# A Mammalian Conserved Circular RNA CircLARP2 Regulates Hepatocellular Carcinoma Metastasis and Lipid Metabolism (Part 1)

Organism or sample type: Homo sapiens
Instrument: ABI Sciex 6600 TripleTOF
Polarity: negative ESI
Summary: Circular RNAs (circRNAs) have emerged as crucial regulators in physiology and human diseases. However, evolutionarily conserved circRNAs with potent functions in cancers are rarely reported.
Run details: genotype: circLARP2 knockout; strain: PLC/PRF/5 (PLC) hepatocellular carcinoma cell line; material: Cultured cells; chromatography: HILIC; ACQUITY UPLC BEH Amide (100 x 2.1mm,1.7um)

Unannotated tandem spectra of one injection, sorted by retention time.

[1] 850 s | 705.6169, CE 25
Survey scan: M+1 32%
82.953: 19
84.008: 100
140.820: 13
335.314: 16
688.182: 16

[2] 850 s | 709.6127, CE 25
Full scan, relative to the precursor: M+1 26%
87.008: 100
89.023: 49
136.179: 35
160.147: 41
172.090: 40
234.151: 43
301.903: 69
417.442: 40
455.526: 44
572.212: 49

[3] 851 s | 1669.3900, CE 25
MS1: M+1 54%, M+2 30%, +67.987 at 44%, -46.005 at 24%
89.024: 48
101.024: 38
113.024: 17
119.034: 33
161.045: 7
179.056: 14
648.633: 55
649.636: 45
810.687: 93
811.690: 100

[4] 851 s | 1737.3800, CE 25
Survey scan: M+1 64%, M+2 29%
91.848: 2
107.091: 2
112.985: 100
140.387: 2
195.184: 1
253.248: 1
301.897: 2
342.152: 2
346.482: 1
470.831: 1

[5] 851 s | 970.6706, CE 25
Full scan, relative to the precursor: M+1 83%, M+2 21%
100.933: 18
115.920: 100
158.975: 90
160.891: 3
301.946: 8
419.117: 4

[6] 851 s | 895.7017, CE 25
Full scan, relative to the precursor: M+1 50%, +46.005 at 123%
82.953: 33
84.008: 84
89.024: 38
101.024: 29
118.965: 100
119.034: 41
202.988: 76
281.248: 22
648.632: 56
810.690: 55

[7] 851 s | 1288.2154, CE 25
75.886: 60
84.999: 60
193.811: 64
350.078: 71
619.607: 75
620.595: 100
690.413: 82

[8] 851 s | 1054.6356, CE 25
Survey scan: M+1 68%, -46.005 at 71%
146.961: 9
174.956: 100
306.250: 8
330.839: 7
424.450: 7
962.630: 10

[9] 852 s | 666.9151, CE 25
235.208: 3
237.223: 6
263.239: 4
338.344: 5
364.359: 20
392.393: 6
588.576: 5
590.589: 7
620.601: 100
621.604: 20

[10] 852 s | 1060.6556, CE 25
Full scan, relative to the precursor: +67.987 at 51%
112.985: 100
174.956: 18
180.974: 12
391.752: 12
407.739: 9
452.876: 9
461.769: 11

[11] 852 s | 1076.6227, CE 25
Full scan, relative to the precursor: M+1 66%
112.985: 49
192.847: 18
202.988: 21
265.149: 50
467.933: 23
894.645: 100
945.071: 19
962.631: 22

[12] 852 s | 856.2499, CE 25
89.024: 60
101.024: 43
113.024: 24
119.034: 41
143.034: 9
179.056: 18
367.359: 10
392.391: 9
648.632: 100
810.686: 97

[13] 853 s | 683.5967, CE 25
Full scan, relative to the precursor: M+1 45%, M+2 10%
76.990: 86
262.313: 76
309.091: 78
553.617: 88
649.232: 100

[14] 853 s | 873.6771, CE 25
78.958: 6
122.984: 2
168.043: 20
365.344: 3
366.347: 3
813.688: 100

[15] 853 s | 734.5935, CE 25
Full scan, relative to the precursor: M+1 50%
87.008: 4
99.240: 2
112.985: 100
148.778: 2
306.896: 2

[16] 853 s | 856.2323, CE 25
89.024: 68
101.024: 43
113.024: 30
119.034: 45
161.045: 10
179.056: 13
367.361: 10
392.392: 9
648.633: 100
810.687: 97

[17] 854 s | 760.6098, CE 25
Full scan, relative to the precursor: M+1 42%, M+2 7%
75.763: 2
112.985: 100
253.217: 3
673.478: 3

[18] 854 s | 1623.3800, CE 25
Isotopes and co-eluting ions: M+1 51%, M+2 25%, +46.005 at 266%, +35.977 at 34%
89.023: 87
101.024: 60
113.024: 37
119.034: 47
179.057: 17
301.948: 14
648.632: 97
649.636: 74
810.683: 83
811.693: 100

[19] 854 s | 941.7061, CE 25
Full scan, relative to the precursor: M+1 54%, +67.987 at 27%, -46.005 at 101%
112.985: 100
118.965: 7
128.959: 17
129.055: 5
129.975: 9
202.988: 7
301.902: 7
813.683: 10
881.685: 6
895.649: 14

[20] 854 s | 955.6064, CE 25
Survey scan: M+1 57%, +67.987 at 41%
112.985: 49
171.946: 33
220.918: 14
231.968: 19
607.232: 16
624.345: 16
863.601: 40
865.601: 27
909.601: 100
955.607: 46

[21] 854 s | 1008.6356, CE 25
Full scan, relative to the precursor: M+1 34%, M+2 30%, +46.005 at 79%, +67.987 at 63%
112.985: 100
118.966: 11
142.966: 10
202.988: 20
301.945: 19
363.109: 10
391.802: 11
419.160: 12
894.636: 56
963.063: 12

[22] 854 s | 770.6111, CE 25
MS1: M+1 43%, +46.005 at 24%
175.039: 5
267.233: 11
281.250: 100
295.265: 6
307.266: 5
323.297: 5
337.311: 9
506.357: 5
759.706: 5
770.608: 24

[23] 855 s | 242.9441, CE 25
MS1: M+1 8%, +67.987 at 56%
146.961: 23
174.956: 100
189.008: 2

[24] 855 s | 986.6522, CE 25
89.024: 100
101.024: 83
113.024: 48
119.034: 44
143.034: 25
146.961: 32
161.045: 30
174.956: 78
179.056: 47
662.648: 33

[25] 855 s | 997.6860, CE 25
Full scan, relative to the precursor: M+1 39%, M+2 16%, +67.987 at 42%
112.985: 100
114.910: 3
162.912: 2
180.973: 15
266.275: 3
669.932: 3
801.685: 13
816.194: 3

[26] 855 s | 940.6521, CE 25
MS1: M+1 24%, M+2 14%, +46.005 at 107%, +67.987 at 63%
112.985: 100
118.965: 18
126.904: 18
128.959: 75
142.966: 17
202.987: 24
236.106: 32
305.249: 63
880.684: 34
894.644: 53

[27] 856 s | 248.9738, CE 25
112.985: 53
180.911: 3
180.973: 1
215.133: 1
248.974: 100

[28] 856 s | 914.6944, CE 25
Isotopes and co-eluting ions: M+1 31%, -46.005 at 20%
96.960: 20
102.956: 100
112.985: 25
253.219: 11
279.233: 54
281.250: 84
365.343: 25
367.362: 17
430.482: 10
854.669: 57

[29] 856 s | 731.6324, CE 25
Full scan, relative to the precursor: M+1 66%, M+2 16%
78.958: 22
82.953: 31
84.008: 100
85.892: 16
90.952: 16
197.232: 17
255.233: 27
281.249: 25
645.459: 19
646.627: 20

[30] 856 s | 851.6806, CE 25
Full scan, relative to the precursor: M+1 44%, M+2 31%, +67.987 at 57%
78.958: 10
168.043: 19
303.234: 61
304.238: 37
367.361: 18
368.364: 27
387.108: 7
607.940: 7
799.674: 14
801.688: 100

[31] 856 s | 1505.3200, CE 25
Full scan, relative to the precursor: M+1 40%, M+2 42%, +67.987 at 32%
75.915: 80
140.358: 83
182.924: 91
206.612: 93
349.561: 92
1240.989: 100

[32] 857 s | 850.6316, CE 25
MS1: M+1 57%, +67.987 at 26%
78.958: 6
140.012: 6
259.244: 6
303.234: 100
335.298: 6
367.359: 40
526.701: 6
800.676: 17
819.808: 6
850.644: 20

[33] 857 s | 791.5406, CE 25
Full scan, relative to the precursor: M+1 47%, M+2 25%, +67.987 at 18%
87.925: 42
103.920: 89
255.232: 35
281.251: 36
282.252: 35
509.321: 47
671.540: 35
703.517: 32
745.539: 74
791.544: 100

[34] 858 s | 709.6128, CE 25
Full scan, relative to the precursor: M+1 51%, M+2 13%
96.314: 44
102.153: 54
137.978: 42
144.390: 44
301.898: 100
359.376: 44

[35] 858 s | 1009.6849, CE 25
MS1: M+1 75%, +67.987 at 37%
112.985: 100
129.975: 3
180.973: 10
253.217: 9
281.248: 28
813.690: 7

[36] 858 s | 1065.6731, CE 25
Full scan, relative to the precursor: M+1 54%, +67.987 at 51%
112.985: 100
180.973: 10
248.961: 6
282.121: 4
449.243: 4

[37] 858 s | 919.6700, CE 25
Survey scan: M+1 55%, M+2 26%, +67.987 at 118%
102.956: 100
104.953: 24
301.949: 23
303.235: 18
801.688: 14

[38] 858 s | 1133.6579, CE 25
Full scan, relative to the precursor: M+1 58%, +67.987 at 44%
112.985: 100
180.973: 16
248.961: 27
282.337: 12
418.790: 11
476.801: 13
516.074: 10
735.921: 12

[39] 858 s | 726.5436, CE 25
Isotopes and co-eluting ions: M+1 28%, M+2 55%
78.918: 100
281.251: 45
288.006: 16
671.571: 13

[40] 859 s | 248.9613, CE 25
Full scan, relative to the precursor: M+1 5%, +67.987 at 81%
112.985: 100
180.913: 3
180.973: 3

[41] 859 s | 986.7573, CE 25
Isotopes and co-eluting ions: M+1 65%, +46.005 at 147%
89.024: 36
101.024: 26
102.956: 20
113.024: 21
119.034: 18
174.956: 16
179.056: 14
303.233: 57
329.250: 100
986.763: 85

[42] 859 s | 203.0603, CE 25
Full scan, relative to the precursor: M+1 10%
99.925: 2
114.938: 8
115.921: 2
118.966: 9
156.999: 4
158.998: 4
160.892: 4
161.013: 100
175.065: 3
203.060: 24

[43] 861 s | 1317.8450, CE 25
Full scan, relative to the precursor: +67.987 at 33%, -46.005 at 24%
205.857: 59
217.834: 80
262.090: 56
1203.851: 100

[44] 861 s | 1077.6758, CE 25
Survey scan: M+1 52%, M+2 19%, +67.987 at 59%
85.893: 3
98.029: 3
112.985: 100
180.973: 11
248.960: 5
281.249: 4
813.702: 5

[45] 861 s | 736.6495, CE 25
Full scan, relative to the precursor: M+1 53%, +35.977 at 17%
89.024: 100
138.855: 8
145.960: 7
158.057: 6
301.950: 9
316.138: 6
509.147: 8
516.862: 8

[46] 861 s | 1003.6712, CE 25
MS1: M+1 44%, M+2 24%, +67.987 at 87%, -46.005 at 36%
146.961: 30
174.056: 5
174.956: 100
244.877: 6
298.324: 6
550.287: 6
839.292: 6

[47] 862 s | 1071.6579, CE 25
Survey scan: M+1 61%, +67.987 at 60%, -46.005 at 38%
146.961: 5
174.956: 100
242.944: 11
946.105: 6

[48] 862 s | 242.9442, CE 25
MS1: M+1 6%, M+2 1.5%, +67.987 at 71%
146.961: 25
148.956: 1
174.956: 100

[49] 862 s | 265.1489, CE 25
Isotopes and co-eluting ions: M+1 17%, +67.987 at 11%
96.959: 9
112.985: 46
178.019: 3
265.148: 100

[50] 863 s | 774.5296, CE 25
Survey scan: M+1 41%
112.985: 30
126.904: 100
126.913: 13
164.859: 11
234.262: 10
253.220: 11
474.947: 10
561.235: 12
605.642: 11
682.466: 12

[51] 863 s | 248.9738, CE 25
112.985: 100
180.910: 5
180.973: 2
215.129: 1
248.974: 94

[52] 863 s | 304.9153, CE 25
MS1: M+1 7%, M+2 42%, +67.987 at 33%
146.961: 16
174.956: 100
248.926: 1
304.916: 3

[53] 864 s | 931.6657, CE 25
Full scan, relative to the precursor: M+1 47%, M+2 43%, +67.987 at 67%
102.956: 100
112.985: 36
214.023: 13
246.940: 8
261.881: 9
813.687: 10
895.124: 10

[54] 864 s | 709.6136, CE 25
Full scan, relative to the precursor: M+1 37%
96.027: 46
108.377: 56
125.279: 49
301.953: 100
514.871: 54

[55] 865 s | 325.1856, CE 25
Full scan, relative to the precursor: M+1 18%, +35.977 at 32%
104.953: 4
126.905: 3
189.008: 26
215.984: 4
325.185: 100

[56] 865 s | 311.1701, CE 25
146.961: 9
174.956: 100
223.040: 2
241.050: 1
242.944: 3
267.030: 2
311.169: 18

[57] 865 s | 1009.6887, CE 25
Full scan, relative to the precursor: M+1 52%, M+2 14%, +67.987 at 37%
112.985: 100
170.116: 2
180.972: 11
253.219: 4
255.235: 3
279.235: 7
281.249: 20
325.865: 2
689.212: 2
813.690: 9

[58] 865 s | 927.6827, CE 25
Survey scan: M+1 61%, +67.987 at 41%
104.910: 4
112.985: 100
124.083: 3
291.269: 3
323.291: 3
345.913: 4
390.763: 4
391.359: 4
396.024: 4
799.673: 8

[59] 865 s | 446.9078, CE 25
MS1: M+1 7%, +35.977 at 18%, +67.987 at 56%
133.051: 3
174.956: 100
242.944: 39
298.051: 4

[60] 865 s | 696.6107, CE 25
110.859: 4
181.806: 5
390.380: 6
391.378: 8
392.386: 6
618.605: 5
650.641: 100

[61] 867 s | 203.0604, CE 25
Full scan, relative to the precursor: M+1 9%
113.060: 2
114.938: 6
118.965: 10
156.999: 5
158.893: 2
158.997: 3
160.893: 4
161.013: 100
201.045: 3
203.061: 27

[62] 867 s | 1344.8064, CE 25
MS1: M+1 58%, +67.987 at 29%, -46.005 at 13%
104.996: 41
112.985: 100
114.080: 48
151.079: 49
217.839: 77
453.060: 45
480.767: 53

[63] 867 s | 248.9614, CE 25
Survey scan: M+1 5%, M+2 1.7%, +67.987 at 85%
112.985: 100
180.910: 4
180.973: 2

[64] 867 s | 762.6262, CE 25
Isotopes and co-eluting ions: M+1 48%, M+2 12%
112.985: 100
126.905: 6
230.922: 3
252.243: 3
253.217: 6
255.234: 5
628.788: 3
702.548: 5

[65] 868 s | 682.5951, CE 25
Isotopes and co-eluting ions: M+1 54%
92.876: 53
107.989: 49
128.059: 57
134.052: 52
301.954: 100
378.794: 62
580.152: 60
636.616: 77

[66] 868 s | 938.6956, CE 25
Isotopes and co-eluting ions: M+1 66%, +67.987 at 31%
78.177: 4
85.353: 4
112.985: 100
205.427: 5
217.830: 4

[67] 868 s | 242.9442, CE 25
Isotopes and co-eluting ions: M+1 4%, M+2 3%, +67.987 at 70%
146.961: 25
148.956: 2
174.956: 100
189.008: 1

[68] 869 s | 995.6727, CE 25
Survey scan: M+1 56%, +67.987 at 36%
104.248: 5
112.985: 100
180.973: 13
217.363: 6
217.839: 8
230.427: 7

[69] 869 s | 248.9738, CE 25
112.985: 100
180.910: 5
180.973: 2
215.128: 1
248.974: 100

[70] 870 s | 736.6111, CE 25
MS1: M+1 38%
82.104: 3
89.024: 8
112.985: 100
270.082: 4
301.946: 5

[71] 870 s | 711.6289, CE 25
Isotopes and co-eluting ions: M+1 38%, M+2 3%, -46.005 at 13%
168.109: 70
216.096: 83
218.153: 65
660.182: 100

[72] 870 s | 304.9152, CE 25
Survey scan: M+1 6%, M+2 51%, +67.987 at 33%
146.961: 17
168.918: 1
174.956: 100
276.919: 1
304.916: 2

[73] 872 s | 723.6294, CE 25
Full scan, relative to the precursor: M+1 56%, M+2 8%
93.641: 84
104.230: 90
108.469: 85
112.300: 78
114.190: 81
220.166: 83
300.526: 100
383.424: 90
538.789: 94

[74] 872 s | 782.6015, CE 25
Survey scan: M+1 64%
100.933: 26
115.920: 100
158.975: 84
215.984: 13
232.201: 14
235.061: 15
335.298: 23

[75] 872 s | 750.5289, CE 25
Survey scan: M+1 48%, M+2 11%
89.024: 31
126.904: 100
303.236: 9
498.707: 9

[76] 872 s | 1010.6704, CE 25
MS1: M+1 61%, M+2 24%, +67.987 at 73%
112.985: 100
180.972: 6
259.088: 5
281.250: 9
446.993: 5
501.919: 6

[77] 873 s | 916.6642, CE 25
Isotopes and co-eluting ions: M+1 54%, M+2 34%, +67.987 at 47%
102.956: 59
112.985: 100
127.056: 15
144.961: 14
215.783: 21
255.234: 81
274.865: 17
376.390: 17
393.374: 39
856.682: 53

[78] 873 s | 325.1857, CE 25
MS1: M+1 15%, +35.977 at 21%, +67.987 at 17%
82.899: 2
104.953: 5
146.961: 7
189.008: 24
217.835: 4
256.866: 3
325.185: 100

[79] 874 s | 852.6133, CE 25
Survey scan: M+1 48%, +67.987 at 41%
82.067: 9
156.145: 8
215.999: 11
281.249: 72
305.250: 77
309.280: 67
337.312: 100
365.344: 62
367.360: 24
784.626: 85

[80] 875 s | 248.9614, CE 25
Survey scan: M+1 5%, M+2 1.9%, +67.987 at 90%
112.985: 100
180.911: 4
180.973: 2

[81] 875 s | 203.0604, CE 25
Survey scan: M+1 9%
114.938: 8
118.965: 9
156.999: 5
158.997: 5
160.892: 4
161.013: 100
175.064: 2
175.940: 2
201.045: 3
203.060: 25

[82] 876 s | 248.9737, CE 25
112.985: 100
180.910: 4
180.973: 2
248.974: 81

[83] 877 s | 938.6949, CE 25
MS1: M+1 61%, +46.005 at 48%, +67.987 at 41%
82.034: 5
112.985: 100
281.250: 7
307.667: 6
318.376: 6

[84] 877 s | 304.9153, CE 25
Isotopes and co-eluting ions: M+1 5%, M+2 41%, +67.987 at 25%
146.961: 17
174.956: 100
276.921: 1
304.915: 3

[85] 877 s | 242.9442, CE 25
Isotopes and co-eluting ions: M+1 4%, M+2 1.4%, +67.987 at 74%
146.961: 26
148.956: 1
174.956: 100
189.008: 1

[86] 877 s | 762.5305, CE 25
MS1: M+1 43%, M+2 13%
112.985: 7
126.904: 100
253.219: 5
255.233: 5
279.720: 3
358.191: 3
552.713: 3
679.488: 3

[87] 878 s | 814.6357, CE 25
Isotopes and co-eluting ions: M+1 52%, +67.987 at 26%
168.043: 4
253.218: 3
255.235: 3
267.234: 40
281.250: 100
353.345: 11
365.344: 4
367.360: 12
418.663: 3
550.426: 5

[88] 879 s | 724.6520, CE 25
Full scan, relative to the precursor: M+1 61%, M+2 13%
89.024: 100
102.991: 3
112.985: 3
134.021: 3
180.972: 3
248.963: 4
305.251: 5
322.077: 4

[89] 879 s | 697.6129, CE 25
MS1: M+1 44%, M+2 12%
77.107: 67
80.977: 69
99.457: 100
269.941: 79

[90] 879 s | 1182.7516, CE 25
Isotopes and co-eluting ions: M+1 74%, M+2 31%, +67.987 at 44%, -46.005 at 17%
83.065: 8
112.985: 100
174.956: 16
180.973: 16
974.625: 7
1000.773: 17

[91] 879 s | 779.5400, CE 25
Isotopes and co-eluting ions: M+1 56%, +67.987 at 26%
87.925: 30
103.919: 64
202.828: 22
255.233: 23
264.789: 20
301.950: 30
495.301: 42
657.003: 23
733.536: 69
779.534: 100

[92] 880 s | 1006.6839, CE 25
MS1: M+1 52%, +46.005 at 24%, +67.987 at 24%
88.730: 6
99.789: 6
106.749: 6
112.985: 100
122.155: 6
180.972: 9
271.615: 6
288.389: 6
401.535: 5

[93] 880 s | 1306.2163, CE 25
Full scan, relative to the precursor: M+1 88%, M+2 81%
79.634: 95
186.245: 100
207.566: 98
209.500: 97
225.350: 94

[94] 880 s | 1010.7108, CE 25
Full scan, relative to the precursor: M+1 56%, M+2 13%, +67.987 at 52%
112.985: 100
224.030: 3
281.248: 3
432.822: 3
550.622: 3
882.692: 3
994.046: 3
996.091: 3

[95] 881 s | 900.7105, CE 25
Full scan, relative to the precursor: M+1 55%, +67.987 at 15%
77.021: 19
112.985: 56
219.187: 21
279.233: 39
281.250: 72
307.265: 49
335.297: 30
365.344: 30
588.161: 21
840.688: 100

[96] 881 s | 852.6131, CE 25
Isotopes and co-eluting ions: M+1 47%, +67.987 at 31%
140.011: 4
281.249: 100
281.283: 9
305.248: 19
309.281: 6
337.313: 33
365.345: 10
520.376: 8
635.513: 4
784.628: 44

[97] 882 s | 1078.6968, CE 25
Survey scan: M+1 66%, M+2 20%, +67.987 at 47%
105.082: 4
112.985: 100
122.149: 5
180.973: 14
264.101: 4
343.278: 4
492.064: 4

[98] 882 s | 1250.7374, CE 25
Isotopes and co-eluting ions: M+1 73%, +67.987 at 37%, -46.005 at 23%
84.090: 11
109.066: 11
112.985: 100
180.973: 22
1074.833: 14

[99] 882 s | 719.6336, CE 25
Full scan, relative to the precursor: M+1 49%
77.882: 32
84.008: 100
171.967: 37
217.835: 53
270.028: 38

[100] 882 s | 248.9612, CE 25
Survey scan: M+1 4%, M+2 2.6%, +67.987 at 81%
112.985: 100
180.910: 3
180.973: 2
